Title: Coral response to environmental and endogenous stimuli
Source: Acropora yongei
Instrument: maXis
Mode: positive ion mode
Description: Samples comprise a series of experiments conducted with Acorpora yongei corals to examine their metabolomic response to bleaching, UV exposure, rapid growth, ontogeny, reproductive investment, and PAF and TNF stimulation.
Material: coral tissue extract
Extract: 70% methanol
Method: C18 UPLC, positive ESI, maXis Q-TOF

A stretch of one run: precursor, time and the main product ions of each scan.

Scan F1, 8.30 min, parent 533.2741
productMz = [149.0613, 193.0882, 233.0758, 249.2244, 295.1877, 305.1729, 334.9584, 352.8452, 375.1957, 402.7968, 432.3120, 445.3186, 461.2751, 475.3361, 476.2173, 487.2243, 488.2484, 489.2736, 490.2412, 501.2670, 504.2344, 505.2475, 507.2688, 515.2440, 516.2391, 517.2186, 531.2297, 531.3768]
i = [119, 138, 138, 144, 147, 138, 138, 192, 128, 160, 154, 189, 167, 151, 154, 131, 189, 179, 186, 196, 131, 282, 128, 1000, 337, 131, 125, 250]

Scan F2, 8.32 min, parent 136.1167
productMz = [93.0686, 95.0626, 95.0839, 103.0615, 104.0559, 105.0490, 106.0665, 107.0658, 107.0856, 117.0557, 118.0613, 120.0504, 120.0801, 120.9964, 121.0884, 122.1199, 134.0965]
i = [117, 139, 241, 122, 95, 97, 224, 102, 152, 114, 246, 87, 858, 92, 1000, 144, 251]

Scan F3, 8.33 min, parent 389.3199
productMz = [93.0706, 95.0819, 97.0678, 107.0866, 109.0656, 109.0979, 115.0533, 117.0708, 122.0671, 122.1045, 123.0793, 131.0871, 135.0804, 136.0850, 137.1201, 147.1140, 149.0976, 161.1265, 167.1397, 174.1311, 178.1245, 179.1448, 180.1461, 206.2041, 223.1273, 301.2152, 315.2673, 333.2520]
i = [92, 97, 102, 103, 128, 86, 89, 83, 99, 89, 222, 95, 218, 102, 99, 86, 88, 95, 92, 86, 83, 1000, 89, 86, 85, 105, 106, 111]

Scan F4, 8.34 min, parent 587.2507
productMz = [150.0347, 193.0881, 201.0132, 235.1341, 249.1112, 272.9236, 278.9036, 357.9023, 451.2935, 452.8252, 456.2407, 466.1947, 481.1983, 482.2379, 483.2198, 484.2147, 500.2380, 501.3676, 511.2083, 513.2295, 514.2399, 527.2119, 528.2222, 543.2368, 543.2769, 544.2354, 569.2184, 585.4091]
i = [334, 300, 320, 260, 373, 280, 334, 393, 347, 367, 353, 280, 347, 340, 560, 340, 567, 373, 867, 293, 280, 994, 573, 980, 1000, 320, 620, 380]

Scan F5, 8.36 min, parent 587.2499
productMz = [90.9781, 107.9661, 119.0971, 158.9662, 211.0909, 226.9456, 233.0785, 251.1158, 267.1838, 295.3274, 301.2530, 361.8471, 387.2755, 405.2963, 455.2418, 482.2086, 484.2333, 500.2151, 500.2463, 511.2111, 512.2077, 528.1829, 528.2216, 543.2404, 545.2646, 559.2325, 561.2548, 585.2988]
i = [295, 552, 305, 295, 252, 214, 233, 248, 205, 214, 200, 248, 248, 290, 252, 205, 195, 214, 200, 357, 243, 228, 267, 1000, 281, 338, 200, 248]

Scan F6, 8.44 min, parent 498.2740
productMz = [119.0832, 127.0492, 131.0816, 158.9625, 158.9994, 159.1208, 161.1244, 170.9981, 199.1445, 216.1029, 219.0473, 220.0578, 226.9513, 266.1168, 271.0730, 275.1281, 313.1484, 314.1487, 322.6823, 325.1451, 331.1640, 336.2130, 341.1775, 342.1740, 347.1448, 350.0439, 361.1629, 362.1739]
i = [241, 222, 226, 487, 253, 234, 215, 379, 218, 230, 375, 295, 257, 337, 238, 230, 797, 322, 268, 276, 345, 234, 1000, 410, 249, 260, 544, 291]

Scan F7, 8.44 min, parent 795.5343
productMz = [119.0868, 121.1005, 129.0546, 129.9912, 134.1122, 144.0838, 157.0979, 163.1492, 171.1220, 184.0738, 187.1722, 226.9566, 235.1132, 239.1848, 240.1845, 331.2316, 332.2306, 359.2625, 360.2606, 361.2834, 395.2640, 401.2531, 429.2643, 482.3613, 491.2132, 496.3031, 779.5067, 792.5991]
i = [276, 225, 134, 221, 144, 134, 134, 141, 148, 1000, 162, 146, 150, 196, 132, 374, 212, 301, 178, 207, 139, 155, 132, 134, 141, 141, 144, 132]

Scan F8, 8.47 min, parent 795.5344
productMz = [108.0940, 121.1018, 133.1022, 145.0984, 153.1296, 155.0664, 157.1078, 163.1541, 173.1323, 184.0748, 185.0788, 191.1464, 202.1693, 243.9433, 269.2248, 300.1323, 301.1433, 331.2236, 332.2235, 333.2418, 360.2749, 378.9175, 385.1060, 406.2314, 447.2741, 520.7872, 633.4645, 681.4543]
i = [138, 205, 145, 130, 117, 133, 135, 130, 119, 1000, 121, 168, 119, 124, 130, 117, 128, 333, 114, 119, 212, 112, 112, 112, 128, 117, 289, 112]

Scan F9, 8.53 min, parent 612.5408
productMz = [105.0695, 123.0388, 143.1057, 145.1150, 157.1050, 171.0695, 195.1734, 213.1810, 235.9099, 257.1023, 257.2491, 263.2076, 295.2526, 297.2077, 298.2282, 299.2120, 307.2553, 323.1037, 330.8623, 334.3120, 343.8195, 363.8491, 405.3088, 407.2423, 433.7944, 459.3108, 609.3394, 610.4888]
i = [268, 317, 305, 360, 354, 329, 726, 323, 384, 305, 543, 287, 262, 1000, 463, 311, 354, 293, 274, 329, 262, 274, 317, 299, 274, 341, 311, 384]

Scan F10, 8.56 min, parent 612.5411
productMz = [144.1023, 150.1368, 159.0614, 177.1658, 178.1163, 190.9229, 195.1768, 226.9483, 227.1402, 231.1227, 239.2350, 240.2328, 250.1861, 257.2422, 265.2191, 269.1759, 285.9229, 297.2039, 303.1694, 336.9199, 381.3023, 389.2751, 393.2471, 415.3011, 500.4907, 516.8099, 554.3449, 610.4341]
i = [467, 383, 542, 1000, 550, 342, 434, 450, 358, 392, 425, 509, 492, 475, 467, 434, 450, 708, 333, 350, 375, 333, 342, 483, 517, 333, 392, 642]

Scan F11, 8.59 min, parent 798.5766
productMz = [107.0815, 121.0638, 123.1177, 125.0642, 131.0927, 145.0832, 145.0999, 149.1322, 159.1188, 161.1336, 171.1183, 173.1366, 178.1663, 184.0718, 187.1519, 193.1232, 201.1693, 226.9448, 227.9562, 309.2141, 333.2425, 334.2393, 359.2664, 503.2984, 521.3035, 635.4678, 636.4798, 796.5839]
i = [106, 122, 104, 124, 125, 97, 185, 102, 156, 106, 201, 108, 109, 1000, 125, 99, 118, 106, 108, 102, 568, 143, 99, 186, 109, 100, 176, 102]

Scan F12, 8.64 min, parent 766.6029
productMz = [107.9675, 184.0736, 185.0827, 259.9146, 288.9193, 350.1322, 359.1869, 359.8624, 385.2450, 397.1682, 408.8378, 431.3105, 432.3238, 451.7708, 483.3612, 512.2646, 516.2089, 592.8231, 764.0486]
i = [48, 1000, 41, 44, 52, 55, 60, 41, 42, 47, 42, 42, 43, 51, 49, 48, 47, 53, 50]

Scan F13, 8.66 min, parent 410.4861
productMz = [138.9909, 150.1225, 158.9991, 162.9456, 165.0712, 180.0769, 184.8945, 186.2201, 194.0018, 201.0076, 214.2488, 239.0227, 242.2798, 251.0846, 261.1067, 315.2251, 391.2182, 400.8618, 408.4078]
i = [737, 721, 606, 688, 902, 951, 1000, 754, 328, 771, 410, 639, 820, 606, 541, 951, 525, 443, 443]

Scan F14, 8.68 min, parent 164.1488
productMz = [106.0622, 107.0741, 118.0671, 119.0603, 120.0799, 121.0819, 132.0848, 133.0883, 134.0952, 135.1044, 136.1056, 146.0774, 147.0851, 148.1126, 149.0807, 149.1196, 150.1232, 150.9429, 162.1260]
i = [186, 158, 192, 110, 199, 175, 168, 158, 777, 1000, 285, 203, 278, 316, 55, 340, 182, 65, 203]

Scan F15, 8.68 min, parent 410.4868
productMz = [95.0820, 107.9656, 135.0007, 137.0782, 150.1259, 159.1145, 181.0985, 186.2228, 233.0484, 237.1434, 242.2952, 267.2850, 301.1049, 319.2305, 328.2178, 348.3214, 349.2692, 350.2108, 351.1313, 351.2097, 353.1779, 365.2057, 371.1512, 381.8864, 393.1454, 408.3354]
i = [566, 700, 800, 800, 1000, 967, 584, 566, 700, 883, 700, 767, 700, 817, 533, 883, 584, 934, 833, 983, 417, 517, 617, 600, 717, 317]

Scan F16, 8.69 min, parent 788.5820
productMz = [105.1082, 146.9857, 184.0735, 226.9475, 281.2784, 282.1469, 310.9362, 353.2677, 362.9232, 379.9133, 393.2993, 424.3503, 426.3286, 427.2661, 427.3318, 430.2619, 430.9144, 431.3089, 432.1381, 432.3119, 448.3010, 449.8615, 452.8253, 499.2727, 515.8769, 729.4856, 752.3991, 785.6039]
i = [242, 237, 256, 377, 251, 242, 200, 223, 205, 237, 214, 223, 218, 321, 214, 214, 205, 461, 214, 307, 205, 200, 242, 256, 279, 1000, 247, 223]

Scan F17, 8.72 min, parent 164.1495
productMz = [103.0553, 105.0570, 105.0713, 106.0674, 119.0706, 120.0821, 121.0882, 129.0485, 132.0775, 134.0958, 135.1042, 136.1067, 146.0777, 148.1185, 149.1175, 150.1222, 162.1206, 164.1501]
i = [85, 128, 89, 81, 116, 233, 91, 78, 63, 336, 1000, 166, 89, 190, 270, 113, 79, 146]

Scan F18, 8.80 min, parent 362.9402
productMz = [90.9736, 140.9540, 149.0219, 149.1263, 156.9523, 158.9662, 167.0323, 173.0817, 180.1456, 184.8829, 207.0932, 223.0909, 226.9568, 237.1087, 250.0818, 262.1776, 268.8708, 270.0566, 281.2139, 294.9198, 295.1112, 304.1607, 307.1530, 361.1537, 361.2427]
i = [931, 457, 465, 345, 448, 1000, 414, 431, 422, 293, 431, 578, 491, 397, 552, 336, 543, 353, 440, 328, 457, 397, 526, 595, 879]

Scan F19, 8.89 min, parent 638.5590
productMz = [151.1482, 158.9640, 175.1544, 184.8945, 211.0970, 226.9503, 227.9483, 239.1335, 244.9761, 253.0848, 268.1317, 279.9051, 279.9583, 280.8915, 294.1526, 295.1942, 297.1742, 303.2984, 308.9077, 318.2216, 349.2545, 352.8527, 367.0777, 389.1544, 441.1330, 471.2057, 482.8064, 636.2619]
i = [862, 585, 600, 615, 600, 646, 493, 677, 800, 892, 539, 892, 539, 539, 693, 908, 493, 585, 539, 539, 508, 739, 800, 739, 1000, 523, 508, 600]

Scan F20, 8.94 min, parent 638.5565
productMz = [95.0860, 131.0893, 171.1140, 173.1323, 175.1492, 176.1515, 193.1591, 226.9547, 250.8578, 251.1289, 253.1989, 269.8748, 295.1897, 295.9372, 297.2060, 298.2056, 310.1123, 310.1368, 311.2523, 323.1326, 323.2650, 327.8325, 335.2538, 362.9200, 434.8898, 493.1553, 511.4147, 563.4363]
i = [333, 299, 299, 253, 316, 259, 333, 281, 293, 385, 276, 264, 672, 322, 1000, 414, 270, 391, 264, 339, 270, 281, 310, 281, 351, 287, 259, 247]

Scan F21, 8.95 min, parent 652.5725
productMz = [95.0899, 115.0726, 134.9986, 135.1119, 158.9625, 187.0985, 189.1577, 217.0956, 225.1776, 226.9519, 235.1313, 239.2722, 267.2677, 279.1665, 283.1911, 294.9315, 309.2053, 310.2104, 310.9252, 335.1771, 362.9238, 390.8683, 396.3087, 406.7529, 429.1938, 445.3273, 494.1989, 650.5400]
i = [738, 702, 726, 524, 702, 596, 905, 631, 524, 596, 583, 631, 548, 715, 762, 679, 1000, 512, 560, 571, 512, 655, 881, 583, 679, 583, 619, 667]

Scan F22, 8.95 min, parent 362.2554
productMz = [104.9635, 135.1211, 140.9665, 149.0274, 150.0300, 158.9656, 179.1447, 259.1714, 263.1271, 285.1604, 295.1127, 307.9013]
i = [286, 757, 714, 1000, 957, 800, 900, 643, 329, 614, 643, 600]

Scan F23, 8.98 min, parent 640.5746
productMz = [95.0916, 145.0980, 149.1315, 153.0257, 177.1600, 178.1217, 179.1058, 195.1743, 213.1836, 226.9528, 227.1193, 243.2189, 249.1611, 254.8953, 267.2638, 285.2754, 286.2192, 295.1906, 297.2032, 298.2113, 302.1413, 303.2943, 303.3256, 463.2467, 466.2198, 489.2330, 596.7396, 638.5262]
i = [134, 192, 180, 146, 143, 152, 155, 262, 162, 238, 177, 155, 192, 165, 384, 146, 168, 195, 1000, 149, 165, 137, 198, 140, 189, 159, 146, 253]

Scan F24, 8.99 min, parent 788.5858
productMz = [146.9787, 226.9457, 264.8823, 296.8546, 296.9232, 332.2243, 357.1755, 371.2196, 378.9147, 427.3147, 439.2198, 447.9001, 514.9118, 515.2623, 516.0278, 517.2770, 591.2829, 604.8468, 605.4880, 606.4958, 607.5123, 653.2038, 666.8447, 729.4857, 730.4911, 731.5084, 785.3572, 787.0034]
i = [360, 486, 280, 280, 307, 300, 287, 340, 353, 293, 273, 273, 393, 373, 300, 287, 287, 340, 307, 300, 300, 273, 300, 1000, 713, 347, 313, 333]

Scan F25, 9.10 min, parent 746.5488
productMz = [158.9651, 162.9127, 184.0729, 200.9513, 226.9460, 252.9171, 262.2530, 268.9569, 269.9598, 288.9367, 336.9236, 348.1620, 385.2230, 388.8485, 404.9210, 409.1646, 440.2183, 449.2795, 472.1482, 472.9009, 477.3405, 489.4631, 498.7485, 540.8877, 703.3640, 708.8002, 741.4239, 744.8635]
i = [278, 233, 244, 1000, 296, 324, 244, 227, 182, 239, 466, 222, 193, 210, 278, 261, 193, 239, 261, 222, 313, 324, 193, 369, 182, 182, 182, 347]

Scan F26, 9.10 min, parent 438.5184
productMz = [123.0852, 128.9494, 163.0727, 172.9804, 211.0739, 214.2503, 220.1530, 223.2049, 225.0402, 228.1378, 231.0326, 236.1364, 240.9250, 242.2768, 270.3164, 295.2186, 341.2269, 349.1988, 371.1592, 397.3436, 403.2005, 432.4198, 436.2355]
i = [967, 700, 733, 1000, 833, 783, 500, 783, 817, 817, 983, 900, 683, 750, 683, 850, 283, 833, 833, 616, 700, 450, 467]

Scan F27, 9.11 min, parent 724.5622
productMz = [109.0990, 111.1150, 143.0879, 179.1786, 226.9541, 251.2803, 252.2332, 253.2341, 255.2551, 257.2238, 258.2285, 266.2462, 274.2581, 275.2376, 276.1786, 276.2414, 292.2617, 313.2674, 348.2862, 357.3419, 366.3007, 406.3255, 476.8865, 508.4447, 526.4601, 527.4648, 544.4678, 545.4777]
i = [218, 205, 211, 282, 440, 295, 554, 403, 262, 1000, 543, 215, 292, 832, 252, 228, 463, 285, 359, 215, 305, 208, 235, 275, 409, 299, 413, 275]

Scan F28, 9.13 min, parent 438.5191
productMz = [124.0786, 201.9315, 214.2517, 242.2800, 252.8760, 253.1356, 270.3098, 278.1466, 305.7713, 311.1470, 352.2214, 353.2044, 371.1017, 436.8385]
i = [537, 259, 556, 1000, 361, 435, 380, 306, 157, 491, 361, 556, 278, 278]

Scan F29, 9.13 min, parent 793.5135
productMz = [149.0978, 158.9600, 163.1083, 184.0722, 200.9542, 226.9640, 229.1911, 267.2625, 311.9268, 361.2122, 363.9330, 408.2393, 418.3049, 434.8857, 453.1603, 461.2240, 469.3632, 519.8654, 581.4487, 708.7950, 731.4672, 732.4952, 735.4913, 757.2880, 759.0031, 791.4670, 791.5117, 791.5628]
i = [342, 416, 322, 1000, 289, 342, 295, 436, 362, 349, 349, 322, 403, 295, 322, 356, 302, 302, 336, 309, 450, 322, 543, 403, 443, 329, 362, 497]

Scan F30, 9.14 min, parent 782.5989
productMz = [90.9745, 108.0236, 135.0009, 158.9606, 184.0732, 223.0920, 226.9509, 270.9810, 331.8842, 338.2190, 378.8980, 379.9136, 411.2687, 424.8428, 440.2225, 442.7817, 454.8310, 482.3695, 509.2028, 583.4659, 620.3890, 654.7578, 657.4952, 706.3969, 719.3834, 764.5463, 765.5707, 767.5750]
i = [153, 114, 134, 218, 1000, 94, 433, 111, 87, 104, 104, 97, 131, 102, 119, 176, 94, 109, 114, 106, 99, 141, 111, 104, 114, 126, 136, 124]
